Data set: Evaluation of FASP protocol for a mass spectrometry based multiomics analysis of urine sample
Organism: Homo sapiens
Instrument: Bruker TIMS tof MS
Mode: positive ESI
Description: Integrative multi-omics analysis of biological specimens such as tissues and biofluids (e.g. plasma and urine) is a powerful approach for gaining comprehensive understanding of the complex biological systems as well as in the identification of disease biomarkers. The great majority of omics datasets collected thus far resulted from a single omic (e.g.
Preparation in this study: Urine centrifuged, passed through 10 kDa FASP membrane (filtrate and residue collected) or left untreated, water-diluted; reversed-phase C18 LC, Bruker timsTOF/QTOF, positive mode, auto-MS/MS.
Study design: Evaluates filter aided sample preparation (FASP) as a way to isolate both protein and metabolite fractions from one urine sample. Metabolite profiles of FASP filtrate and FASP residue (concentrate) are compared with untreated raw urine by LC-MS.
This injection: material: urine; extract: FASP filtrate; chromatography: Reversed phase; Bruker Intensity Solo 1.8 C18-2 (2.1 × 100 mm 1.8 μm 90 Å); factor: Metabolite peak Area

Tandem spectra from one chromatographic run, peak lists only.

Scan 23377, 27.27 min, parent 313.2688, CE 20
strong (>30%): 71.085 79.054 243.195
medium (5-30%): 47.903 72.995 76.089 79.892 93.971 170.163 190.844 220.997 229.751 236.924 270.004

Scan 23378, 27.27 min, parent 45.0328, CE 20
strong (>30%): 41.059 41.796

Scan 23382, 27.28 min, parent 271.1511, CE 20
strong (>30%): 45.041 96.935 152.961 182.902 255.252
medium (5-30%): 48.001 65.959 141.023 189.168 230.747 248.971

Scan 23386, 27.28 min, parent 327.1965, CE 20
strong (>30%): 45.033 130.976 148.924 163.085 311.286
medium (5-30%): 132.864 164.132 198.852 277.166 283.233

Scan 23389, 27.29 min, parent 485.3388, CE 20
strong (>30%): 45.033 89.057 133.086 193.118 204.983 291.226 329.880 360.211 444.901
medium (5-30%): 64.091 65.898 105.947 115.112 117.875

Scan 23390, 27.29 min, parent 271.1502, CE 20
strong (>30%): 53.039 71.926 130.977 147.114 160.908 182.902 254.245
medium (5-30%): 67.014 68.996 141.097 225.161 241.946 244.758

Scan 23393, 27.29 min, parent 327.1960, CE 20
strong (>30%): 43.055 45.040 61.038 131.003 132.902 240.153 267.003
medium (5-30%): 52.029 155.051 212.904 254.939 281.300 293.051 314.067

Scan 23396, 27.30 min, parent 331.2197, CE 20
strong (>30%): 57.069 168.933 241.951 242.922 244.973 331.217
medium (5-30%): 55.934 105.123 120.120 174.029 191.991 210.934 224.879 230.896

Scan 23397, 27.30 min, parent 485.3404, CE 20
strong (>30%): 45.033 149.093 209.111 247.206 248.206 291.229 359.208 363.249 383.273 383.864
medium (5-30%): 109.107 176.190 360.198 362.743

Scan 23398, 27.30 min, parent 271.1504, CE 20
strong (>30%): 45.033 181.965 185.903 210.964 212.982
medium (5-30%): 194.220 233.818

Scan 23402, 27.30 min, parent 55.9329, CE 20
strong (>30%): 55.934
medium (5-30%): 50.673

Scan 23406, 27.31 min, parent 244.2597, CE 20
strong (>30%): 43.017 73.944 150.964
medium (5-30%): 201.238 236.184 239.987

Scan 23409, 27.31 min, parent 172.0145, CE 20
strong (>30%): 60.174 83.888 111.422 122.803 124.995 136.932

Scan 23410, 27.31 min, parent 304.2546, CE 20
strong (>30%): 55.933 57.069 151.839 176.910 268.938 304.258
medium (5-30%): 55.041 64.074 100.855 130.121 131.066 131.928

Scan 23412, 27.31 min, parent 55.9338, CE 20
strong (>30%): 55.934

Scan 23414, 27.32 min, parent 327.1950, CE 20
strong (>30%): 45.037 62.060 119.083 178.919 240.979
medium (5-30%): 78.081 81.870 82.869 219.959 234.949 241.892 276.915 293.707 309.300

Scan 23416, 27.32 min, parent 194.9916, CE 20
strong (>30%): 45.035
medium (5-30%): 63.092 134.077 135.830

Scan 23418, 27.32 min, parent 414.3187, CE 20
strong (>30%): 45.035 57.066 73.026 86.974 130.881 209.112 271.148
medium (5-30%): 106.112 129.978 139.964 182.080 243.285 259.785 335.251

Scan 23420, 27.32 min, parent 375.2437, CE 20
strong (>30%): 375.245
medium (5-30%): 213.876 274.849
weak (<5%): 44.931 64.001 134.996 160.910 184.788 212.945 300.001

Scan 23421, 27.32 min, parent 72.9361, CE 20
strong (>30%): 55.933
medium (5-30%): 40.271

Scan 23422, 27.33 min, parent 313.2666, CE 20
strong (>30%): 83.022 117.090 160.908 182.938 313.271
medium (5-30%): 72.013 197.206 217.108 253.283 304.104

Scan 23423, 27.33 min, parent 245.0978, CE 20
strong (>30%): 41.039 56.967 57.068 58.073
medium (5-30%): 40.977 42.027 106.867 193.848 203.197 205.212 240.786 241.782

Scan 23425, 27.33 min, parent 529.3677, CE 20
strong (>30%): 45.034 61.039 121.061 141.887 334.847 514.755
medium (5-30%): 86.880 104.933 305.860 316.954 358.859 372.355 396.312 512.089

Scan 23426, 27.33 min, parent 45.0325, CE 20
strong (>30%): 44.695

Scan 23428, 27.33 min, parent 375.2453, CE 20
strong (>30%): 375.245
medium (5-30%): 43.054 73.061 272.964 328.824
weak (<5%): 158.056 168.935 193.984 208.991

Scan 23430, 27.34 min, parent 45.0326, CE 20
strong (>30%): 44.560

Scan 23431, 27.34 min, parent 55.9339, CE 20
strong (>30%): 55.933
medium (5-30%): 52.350

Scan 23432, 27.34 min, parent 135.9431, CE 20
strong (>30%): 50.239 93.700 121.835

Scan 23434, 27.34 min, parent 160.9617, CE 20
strong (>30%): 43.054 55.933 56.941
medium (5-30%): 40.944 64.305 74.629 105.720 111.356 119.968 129.225 131.679 149.693

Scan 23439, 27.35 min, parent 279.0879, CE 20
strong (>30%): 55.934 56.941 57.072 100.930 118.940 149.022 182.891
medium (5-30%): 43.067 114.984 117.931 158.971 159.955 173.981 201.046

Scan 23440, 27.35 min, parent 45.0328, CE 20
strong (>30%): 40.373

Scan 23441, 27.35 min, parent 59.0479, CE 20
strong (>30%): 44.475 45.280 54.666

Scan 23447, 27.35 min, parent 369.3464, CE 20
strong (>30%): 45.036 53.038 61.040 119.085 156.885 165.090 177.941 287.274 369.346
medium (5-30%): 112.900 146.998 156.041 173.828 182.827

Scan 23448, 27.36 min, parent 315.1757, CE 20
strong (>30%): 246.952
medium (5-30%): 51.603 95.670 103.742 131.225 177.452 190.729 296.499 298.429

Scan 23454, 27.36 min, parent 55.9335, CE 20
strong (>30%): 55.933
medium (5-30%): 46.359 48.287 49.593 53.341

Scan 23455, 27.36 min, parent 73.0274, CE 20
strong (>30%): 40.238 54.894 55.932 60.683 66.479

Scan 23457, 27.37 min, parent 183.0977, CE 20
strong (>30%): 70.889 88.044 97.090 104.046

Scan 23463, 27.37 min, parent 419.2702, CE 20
strong (>30%): 61.037 419.268
medium (5-30%): 45.014 123.111 205.075 327.375

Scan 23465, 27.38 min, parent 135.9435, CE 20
strong (>30%): 49.569 54.124 66.284 102.436 102.785 127.010 130.879

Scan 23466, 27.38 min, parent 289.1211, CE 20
strong (>30%): 58.994 191.970 199.000
medium (5-30%): 67.023 94.922 151.864 173.145 177.875 191.823 217.949 233.232

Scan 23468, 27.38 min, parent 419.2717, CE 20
strong (>30%): 204.901 321.842 419.268
medium (5-30%): 74.901 87.970 94.031 115.008 184.988 256.180 258.727 273.182 312.098

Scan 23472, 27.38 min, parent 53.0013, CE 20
strong (>30%): 52.119

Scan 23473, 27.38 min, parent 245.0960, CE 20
strong (>30%): 57.069 141.091
medium (5-30%): 49.032 79.086 140.918 234.044

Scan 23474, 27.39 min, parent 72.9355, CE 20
strong (>30%): 57.934
medium (5-30%): 42.150 43.920 46.324 61.296

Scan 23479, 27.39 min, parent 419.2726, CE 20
strong (>30%): 179.942 263.880 268.928 319.840 335.942 419.271
medium (5-30%): 59.936 126.041 198.763 211.073 236.008 264.805 277.307 278.898

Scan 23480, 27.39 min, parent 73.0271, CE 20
strong (>30%): 55.934
medium (5-30%): 50.621 52.187

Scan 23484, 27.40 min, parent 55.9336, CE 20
strong (>30%): 55.932
medium (5-30%): 43.094 50.121

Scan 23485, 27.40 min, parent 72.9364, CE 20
strong (>30%): 55.933 55.938
medium (5-30%): 42.569 47.389 49.786

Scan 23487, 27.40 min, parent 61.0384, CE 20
strong (>30%): 47.346

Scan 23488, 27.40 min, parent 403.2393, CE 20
strong (>30%): 139.001 218.887 252.960 344.928 403.236
medium (5-30%): 132.839 191.127 201.128 248.959 283.924 367.856 377.956

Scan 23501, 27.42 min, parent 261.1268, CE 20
strong (>30%): 54.984 102.946 149.133 158.968 187.995 205.054 261.125
medium (5-30%): 75.982 125.953 214.025 252.830

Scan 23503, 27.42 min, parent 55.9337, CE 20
strong (>30%): 53.938
medium (5-30%): 50.355

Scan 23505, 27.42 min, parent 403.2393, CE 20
strong (>30%): 403.240
medium (5-30%): 257.954 282.028 298.844
weak (<5%): 62.929 74.931 90.883 184.113 186.136 188.084 231.249 289.307 307.159 370.217

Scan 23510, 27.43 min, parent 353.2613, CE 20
strong (>30%): 45.033 45.041 53.038 151.096 155.932 206.009 247.823 249.219
medium (5-30%): 60.028 170.820 274.061 297.301 302.136 302.200

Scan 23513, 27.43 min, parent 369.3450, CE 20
strong (>30%): 41.042 45.032 59.031 61.040 135.116 165.088 183.100 212.863 242.842 309.294 369.348
medium (5-30%): 85.924 170.968 217.192

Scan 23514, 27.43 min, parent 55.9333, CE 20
strong (>30%): 55.932
medium (5-30%): 41.485 42.242 48.828 50.241

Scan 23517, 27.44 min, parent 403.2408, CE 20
strong (>30%): 174.982 403.245
medium (5-30%): 76.916 217.047 230.213 231.053 358.058

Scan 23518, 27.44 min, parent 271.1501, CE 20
strong (>30%): 55.935 107.926 166.929 170.921 225.013
medium (5-30%): 151.015 166.986 168.086

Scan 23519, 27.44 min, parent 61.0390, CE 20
strong (>30%): 41.745

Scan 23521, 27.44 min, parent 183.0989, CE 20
strong (>30%): 46.187 48.541 51.339 51.397 60.832 67.684 80.350 80.400 86.400 88.327 100.640 103.835 104.984 121.904
